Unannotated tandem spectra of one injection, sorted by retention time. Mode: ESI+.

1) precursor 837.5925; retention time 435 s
strong (>30%): 837.5919
weak (<5%): 89.0571 215.1291 309.2726 651.5350 833.5280 833.6387 834.4683 834.5131 834.5667 834.6313 835.0257 835.5272 835.5597 835.9860

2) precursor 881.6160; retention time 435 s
strong (>30%): 881.6176
weak (<5%): 87.0467 133.0848 309.2755 798.4989 877.4962 877.5517 877.6618 878.5459 878.6711 879.0545 879.5208 879.5635 879.6090

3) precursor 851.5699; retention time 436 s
strong (>30%): 851.5710
medium (5-30%): 848.5425
weak (<5%): 89.0606 283.2630 284.2693 595.3302 847.5256 847.6208 848.0454 848.6280 849.0400 849.5418 850.0375

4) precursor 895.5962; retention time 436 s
strong (>30%): 895.5969
weak (<5%): 184.0757 199.1360 283.2639 284.2727 309.2811 455.3153 639.3544 784.4259 823.5757 837.6015 838.5930 891.0375 891.5776 891.6417 892.5665 893.5787 894.0680

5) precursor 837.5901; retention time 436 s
strong (>30%): 837.5909
weak (<5%): 133.0889 175.0954 177.1082 309.2777 651.5259 833.4700 833.5170 833.6082 834.0286 834.4202 834.5246 834.5958 835.0223 835.5338 835.5730

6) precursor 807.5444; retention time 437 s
strong (>30%): 807.5447
weak (<5%): 283.2608 284.2615 309.2774 551.3029 803.5571 803.5917 804.5131 804.5839 805.0168 805.5086 805.5568 806.0165

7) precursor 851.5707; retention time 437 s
strong (>30%): 851.5718
weak (<5%): 283.2652 284.2667 285.2684 309.2809 595.3254 847.5158 847.6140 848.5414 849.0405 849.5404 850.0539

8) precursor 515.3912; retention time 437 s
strong (>30%): 515.3931
weak (<5%): 85.0990 89.0581 133.0856 147.1054 177.1143 512.3644 513.3724

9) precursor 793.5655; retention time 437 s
strong (>30%): 793.5647
weak (<5%): 89.0590 111.0446 283.2649 309.2771 789.4764 789.5209 789.6135 789.9997 790.4897 790.9934 791.4835 791.5457

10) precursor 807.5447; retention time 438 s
strong (>30%): 807.5449
medium (5-30%): 804.5151
weak (<5%): 283.2628 284.2666 551.3055 803.5913 804.6016 805.0165 805.5197 806.0208

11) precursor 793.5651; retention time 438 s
strong (>30%): 793.5649
weak (<5%): 133.0855 152.1160 199.1168 221.1358 232.1363 283.2611 309.2777 789.4413 789.5277 789.9996 790.4492 790.4920 790.6177 790.9711 791.4753 791.5245 791.5741

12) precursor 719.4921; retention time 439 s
strong (>30%): 719.4927
weak (<5%): 283.2631 284.2615 309.2763 463.2521 716.4434 716.9503 717.4597 717.5121

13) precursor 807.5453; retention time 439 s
strong (>30%): 807.5469
medium (5-30%): 804.5060 805.0140 805.5151
weak (<5%): 89.0629 133.0831 184.0723 215.1392 221.1413 283.2643 284.2628 309.2811 551.2993 803.4777 803.5350 804.0377 804.6108 806.0152

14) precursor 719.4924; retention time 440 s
strong (>30%): 719.4924
weak (<5%): 283.2635 284.2643 463.2494 716.4634 716.9641 717.4615

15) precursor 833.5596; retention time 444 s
strong (>30%): 833.5589
weak (<5%): 85.1008 89.0589 283.2619 309.2769 310.2811 311.2892 551.3022 829.6028 830.5384 830.6120 831.5062

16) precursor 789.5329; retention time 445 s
strong (>30%): 789.5344
weak (<5%): 133.0863 309.2773 310.2822 507.2845 785.5874 786.5962 787.4838 787.5184

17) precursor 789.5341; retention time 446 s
strong (>30%): 789.5334
weak (<5%): 133.0857 215.1256 283.2612 309.2775 310.2850 507.2732 508.2837 768.5585 785.5837 786.5786 787.5248

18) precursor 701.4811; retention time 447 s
strong (>30%): 701.4817
weak (<5%): 309.2788 310.2817 419.2257

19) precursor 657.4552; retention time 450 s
strong (>30%): 657.4553
weak (<5%): 309.2791 310.2853 375.1967 655.4325

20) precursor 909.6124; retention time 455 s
strong (>30%): 909.6133
weak (<5%): 309.2865 311.2921 437.3175 625.3458 905.6017 905.6769 906.5480 906.6979 907.5648 908.0801

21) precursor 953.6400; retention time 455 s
strong (>30%): 953.6386
weak (<5%): 309.2759 311.2981 312.2927 463.7930 523.3577 949.5884 949.6530 949.7081 950.5712 951.0735 951.6272

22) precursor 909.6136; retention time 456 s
strong (>30%): 909.6120
weak (<5%): 271.1587 309.2773 311.2931 312.2960 625.3434 905.5569 905.6334 905.6998 906.5903 906.6516 907.5532 907.5826 908.0867

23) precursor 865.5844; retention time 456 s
strong (>30%): 865.5860
medium (5-30%): 864.0544
weak (<5%): 133.0865 137.1299 173.1297 283.2637 309.2790 311.2962 312.2829 581.3127 844.6094 861.5400 861.6131 862.0607 862.5376 863.0457 863.4841 863.5463

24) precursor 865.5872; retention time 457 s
strong (>30%): 865.5867
weak (<5%): 133.0865 233.1629 283.2643 309.2796 311.2924 312.3003 581.3179 803.5536 861.5995 862.4933 862.5676 862.6197 863.0580 863.5566 864.0521

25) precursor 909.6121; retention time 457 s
strong (>30%): 909.6137
weak (<5%): 189.1101 215.1257 216.1272 309.2769 310.2934 312.2945 483.3646 625.3312 888.6028 905.5256 905.5701 905.6136 906.0647 906.5807 907.0657 907.5867 908.0781

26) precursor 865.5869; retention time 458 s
strong (>30%): 865.5864
weak (<5%): 177.1054 215.1198 309.2757 311.2946 581.3091 861.5562 861.6217 862.5296 862.6244 863.0300 863.5571 864.0592

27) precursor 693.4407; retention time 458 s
strong (>30%): 690.4864 693.4387
medium (5-30%): 133.0836 184.0741 311.2934 689.4824 689.9250 690.9610 691.4698
weak (<5%): 81.0705 89.0578 199.1271 221.1393 283.2624 309.2860 312.2989 683.4573 691.0927

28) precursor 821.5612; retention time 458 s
strong (>30%): 821.5598
medium (5-30%): 819.5310 820.0282
weak (<5%): 123.1153 173.1398 193.0825 201.1071 215.1263 283.2627 309.2798 311.2915 537.2837 538.2894 817.5259 818.0329 818.5234 818.5676 819.0096

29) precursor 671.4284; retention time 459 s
strong (>30%): 671.4274
medium (5-30%): 311.2921 668.9475 669.4410
weak (<5%): 89.0597 133.0866 177.1094 221.1343 227.1214 312.2946 651.4458 660.4384 667.4321 667.9007 668.4225 668.4499 668.8822 669.9042

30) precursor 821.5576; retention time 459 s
strong (>30%): 821.5592
medium (5-30%): 819.5255 820.0273
weak (<5%): 89.0608 189.1117 215.1197 253.1387 281.2454 283.2606 309.2786 312.2964 537.2866 817.5255 818.0048 818.4656 818.6140 818.9980 819.4494

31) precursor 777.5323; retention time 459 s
strong (>30%): 777.5322
medium (5-30%): 775.5057 775.9994
weak (<5%): 199.1334 215.1261 277.2175 283.2631 309.2784 311.2929 312.2921 493.2570 494.2672 773.4654 773.5359 773.5818 773.9919 774.4924 775.0344

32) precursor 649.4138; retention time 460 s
strong (>30%): 649.4149
medium (5-30%): 311.2950 645.4549 646.4596 646.9383 647.4521
weak (<5%): 89.0605 109.0975 133.0866 137.1039 175.1293 204.1522 233.1769 309.2726 312.2939 638.4216 645.9006 646.3890

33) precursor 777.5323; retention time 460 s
strong (>30%): 777.5331
medium (5-30%): 775.4997 775.9974
weak (<5%): 133.0835 177.1147 199.1298 215.1253 269.1426 309.2758 310.2783 311.2940 312.2971 323.2550 493.2613 773.5037 773.9861 774.4787 774.9920

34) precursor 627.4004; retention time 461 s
strong (>30%): 627.4015
medium (5-30%): 227.1277 311.2925 624.0397 625.4251
weak (<5%): 95.0865 133.0875 177.1097 189.1087 221.1429 312.2954 343.2498 421.3486 425.3763 439.3564 624.8966 625.0294 625.3891

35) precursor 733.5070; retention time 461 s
strong (>30%): 733.5076
medium (5-30%): 309.2814 731.4727 731.9754
weak (<5%): 133.0882 161.1224 199.1256 227.1994 311.2922 312.2906 592.3564 729.4565 729.7732 729.9789 730.4561 730.5013 730.9357 731.0049

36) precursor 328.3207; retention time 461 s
strong (>30%): 328.3215
medium (5-30%): 86.0602 97.0975 125.0990 149.0850 163.1508 182.1120 310.3058
weak (<5%): 83.0838 85.0948 111.1058 129.0538 139.1137 175.1429 195.1781 212.1926 237.2228 299.8839

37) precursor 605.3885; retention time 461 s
strong (>30%): 602.4297 605.3864
medium (5-30%): 311.2917 602.9094 603.4292
weak (<5%): 89.0642 131.1057 133.0889 177.1116 221.1405 283.2646 305.1606 309.2779 312.2946 365.7744 595.4050 601.4314 601.8778

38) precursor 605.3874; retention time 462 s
strong (>30%): 602.4310 605.3896
medium (5-30%): 311.2927 603.3772 603.4230
weak (<5%): 89.0599 177.1133 227.2382 257.1783 283.2650 312.2955 421.3188 529.3730 594.3846 601.4245 601.8744 602.8923 603.4749

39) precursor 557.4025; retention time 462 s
strong (>30%): 557.4036
medium (5-30%): 311.2940 554.3692 554.8759
weak (<5%): 89.0594 111.0741 123.0472 133.0870 188.1026 221.1535 247.1705 287.1441 309.2788 351.2387 515.3718 554.7586 555.3773 555.8719

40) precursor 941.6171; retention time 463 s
strong (>30%): 941.6182
medium (5-30%): 939.6569
weak (<5%): 133.0855 177.1092 215.1284 283.2614 301.1797 309.2726 323.2483 507.2799 584.3741 936.6777 937.6814 937.8880 938.5566 938.6017 938.6623 939.0670

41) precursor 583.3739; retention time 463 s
strong (>30%): 583.3763
medium (5-30%): 311.2938
weak (<5%): 89.0591 188.1010 221.1403 227.1578 232.1379 254.1325 299.1515 312.3016 384.3369 558.0165 567.3433 572.8828 572.9424 579.8550 580.3580 581.3981

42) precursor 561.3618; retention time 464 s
strong (>30%): 561.3629
medium (5-30%): 311.2983 558.4456
weak (<5%): 133.0826 177.1136 197.1061 262.0905 309.2723 312.2960 324.3297 349.2707 395.3726 541.4556 550.8628 556.8460 558.3457 558.4045 559.3871

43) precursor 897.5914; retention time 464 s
strong (>30%): 897.5912
medium (5-30%): 895.6346
weak (<5%): 123.1174 184.0697 199.0906 217.1254 227.1951 309.2779 893.2202 893.5081 893.5627 893.6346 894.0607 894.5247 894.5727 894.6273 895.0601

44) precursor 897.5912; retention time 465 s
strong (>30%): 897.5903
medium (5-30%): 895.6292
weak (<5%): 133.0861 184.0713 215.1302 309.2850 311.2945 463.2505 893.5641 893.6424 894.0214 894.5588 894.6451 895.0646

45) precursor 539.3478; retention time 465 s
strong (>30%): 539.3467
medium (5-30%): 311.2940 537.3715
weak (<5%): 89.0627 102.0658 129.0916 133.0865 151.1432 155.1045 156.1806 166.0916 175.1109 177.1093 310.7467 312.2992 451.3716 528.3663 537.3355

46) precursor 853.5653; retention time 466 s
strong (>30%): 853.5647
medium (5-30%): 851.6074
weak (<5%): 133.0844 243.1169 311.3033 849.5300 849.6126 849.6630 850.4941 850.5483

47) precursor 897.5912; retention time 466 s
strong (>30%): 897.5903
medium (5-30%): 893.5817 894.5787 895.6341
weak (<5%): 133.0640 133.0981 184.0760 199.0947 215.1266 216.1367 227.1984 311.2921 391.2148 753.4965 866.1349 893.6303 894.0568 894.5239

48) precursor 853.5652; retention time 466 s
strong (>30%): 853.5657
medium (5-30%): 851.6084
weak (<5%): 89.0608 133.0852 208.1424 263.2405 309.2811 309.3145 311.2949 419.2269 539.2608 553.2856 849.5265 849.5691 850.5576 851.0481 851.5352 852.0446

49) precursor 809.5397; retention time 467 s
strong (>30%): 809.5396
medium (5-30%): 807.5779
weak (<5%): 89.0595 133.0829 177.1106 184.0724 199.0967 213.1141 283.2685 309.2774 311.2928 463.2729 805.5674 806.0312 806.5140 806.5613 807.0056 808.0191

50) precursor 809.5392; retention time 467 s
strong (>30%): 809.5383
medium (5-30%): 807.5785
weak (<5%): 177.1066 184.0694 215.1253 283.2663 309.2735 310.2798 311.2936 788.5639 805.4725 805.5312 805.5692 806.0090 806.5151 807.0027

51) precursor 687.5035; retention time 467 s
strong (>30%): 687.4995
medium (5-30%): 683.9291 684.4252
weak (<5%): 89.0606 115.0732 186.1242 215.1265 227.2045 233.1690 244.1744 309.2828 310.2833 311.2946 312.2935 683.4231 683.7502 685.4450 685.9384

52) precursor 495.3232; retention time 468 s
strong (>30%): 495.3236
medium (5-30%): 83.0874 311.2924
weak (<5%): 89.0575 91.0632 110.1092 143.0686 169.1171 177.1089 196.1428 269.2714 313.1910 453.3311 454.3351 457.3557 478.3307 487.2841 492.3512

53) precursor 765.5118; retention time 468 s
strong (>30%): 765.5134
medium (5-30%): 763.5505
weak (<5%): 283.2692 309.2805 311.2928 329.2126 477.2164 583.3149 655.4354 761.4971 762.3241 762.5119 762.5895 762.9700 764.0040

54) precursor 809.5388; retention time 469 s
strong (>30%): 805.5267 806.5380 807.5780 809.5345
medium (5-30%): 311.2939
weak (<5%): 125.0949 177.1140 184.0787 227.2041 309.2772 312.2964 453.3422 747.5156 748.5091 789.4998 806.0115 807.0003 807.6757

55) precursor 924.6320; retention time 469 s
strong (>30%): 924.6306
medium (5-30%): 227.1996
weak (<5%): 228.2020 309.2786 311.2938 841.0428 841.5354 920.5603 921.5904 921.6741 922.0096 922.6236 923.0728

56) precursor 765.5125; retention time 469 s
strong (>30%): 765.5128
medium (5-30%): 761.5042 762.5068 763.5537
weak (<5%): 87.0436 133.0794 147.0807 309.2719 311.2968 321.2547 451.3712 703.4908 704.5090 745.5355 761.4252 761.9656 762.9719 763.9896

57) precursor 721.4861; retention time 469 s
strong (>30%): 721.4863
medium (5-30%): 719.5268
weak (<5%): 95.0850 133.0859 172.0649 184.0789 199.0790 199.1325 216.1337 227.1304 253.1813 309.2785 310.2790 311.2924 717.4882 717.9524 718.4803 718.9458

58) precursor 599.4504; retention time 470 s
strong (>30%): 599.4491
medium (5-30%): 597.3920 597.7106
weak (<5%): 111.1113 133.0881 169.1273 170.1154 209.1565 227.2016 278.2155 309.2833 322.2007 363.2396 561.4445 596.3782 596.8499 597.5635 597.8869

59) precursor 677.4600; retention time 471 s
strong (>30%): 677.4608
medium (5-30%): 674.4514 675.5020
weak (<5%): 89.0582 108.0882 117.0890 133.0889 175.1316 184.0702 233.1712 262.1841 310.2800 311.2935 616.4598 617.4448 673.4495 673.5084 675.4056

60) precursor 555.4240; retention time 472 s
strong (>30%): 555.4216
medium (5-30%): 553.3548 553.6811
weak (<5%): 89.0584 163.1088 177.0907 179.1152 211.1216 232.1286 239.2365 255.1986 309.2769 331.1970 509.5907 520.9973 539.4564 552.3527 552.3990

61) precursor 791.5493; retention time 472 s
strong (>30%): 791.5499
weak (<5%): 311.2930 312.2987 507.2770 787.5959 788.5999 789.5286

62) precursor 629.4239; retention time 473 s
strong (>30%): 629.4225
medium (5-30%): 626.4309 627.4384
weak (<5%): 133.0838 167.1088 215.1303 309.2839 311.2965 312.2984 319.1325 363.1640 364.1606 441.3666 571.4233 611.4543 625.4193 625.9073 627.9181

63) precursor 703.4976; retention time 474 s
strong (>30%): 703.4973
weak (<5%): 311.2928 419.2269

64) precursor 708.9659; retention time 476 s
strong (>30%): 705.5009 708.9638
medium (5-30%): 133.0843 705.9849 706.4908 706.9896
weak (<5%): 89.0598 117.0891 144.0782 155.0992 175.1312 177.1125 227.1960 233.1719 311.2894 312.3031 698.4730 707.4476

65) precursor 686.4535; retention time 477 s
strong (>30%): 686.4492
medium (5-30%): 133.0862 683.9709 684.4725
weak (<5%): 89.0594 117.0893 177.1092 188.1008 221.1395 239.1666 265.1652 311.2996 312.2968 675.4596 675.9669 683.4421 683.4869 684.5339

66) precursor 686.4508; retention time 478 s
strong (>30%): 686.4495
medium (5-30%): 133.0872 675.4525 683.9730 684.4734
weak (<5%): 89.0582 177.1125 227.1326 265.1635 276.1586 309.2800 311.2891 397.2174 549.3325 653.4371 683.4284 683.4952 684.5576

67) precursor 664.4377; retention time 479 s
strong (>30%): 664.4373
medium (5-30%): 660.4783 661.4800 661.9586 662.4680
weak (<5%): 89.0586 133.0845 177.1095 184.0705 221.1352 232.1233 309.2773 339.3301 371.2308 527.2962 631.9450 653.9371 661.4330

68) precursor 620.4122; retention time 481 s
strong (>30%): 620.4107
medium (5-30%): 245.9359 289.9424 331.9547 393.9688 413.9752 455.9906 475.9931 477.9901 540.0059 558.0154 617.4499 617.9349 618.4351
weak (<5%): 269.9355 287.9482 329.9579 351.9619

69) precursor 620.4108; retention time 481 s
strong (>30%): 620.4112
medium (5-30%): 245.9369 247.9312 267.9396 274.9335 287.9482 289.9406 331.9528 351.9566 393.9680 413.9757 415.9701 455.9860 475.9940 477.9890 540.0054 558.0172 618.4341

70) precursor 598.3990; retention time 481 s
strong (>30%): 598.3971
weak (<5%): 89.0604 111.1158 133.0841 155.0982 177.1130 221.1398 233.1302 254.1441 341.3420 353.2178 358.2672 566.4009 587.4085 587.9066 595.4224 595.9161 596.4228

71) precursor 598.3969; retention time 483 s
strong (>30%): 598.3976
weak (<5%): 89.0585 133.0867 177.1076 199.1333 287.1437 402.3023 409.3444 461.2606 461.7640 565.3979 587.4075 587.9117 595.3721 595.4526 595.9113 596.3663 596.4190

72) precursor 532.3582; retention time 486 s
strong (>30%): 532.3579
weak (<5%): 85.1018 89.0597 133.0846 166.0881 177.1152 188.1092 232.1326 395.2355 498.1129 513.3843 521.3668 521.8695 522.3644 525.2936 529.3915 529.8734 530.3841

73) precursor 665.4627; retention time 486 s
strong (>30%): 665.4589
medium (5-30%): 409.2225 505.3445 661.9175 662.4326 663.4780
weak (<5%): 89.0555 177.1092 199.1295 227.1272 309.2725 311.2974 371.2248 393.2267 426.3917 427.3957 477.3518 509.3873

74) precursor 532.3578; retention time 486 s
strong (>30%): 532.3569
weak (<5%): 85.1011 89.0570 133.0882 141.1633 156.0793 177.1102 188.1037 210.1171 232.1304 311.2854 373.2155 377.2148 395.7287 447.4174 521.3690 521.8677 529.3925
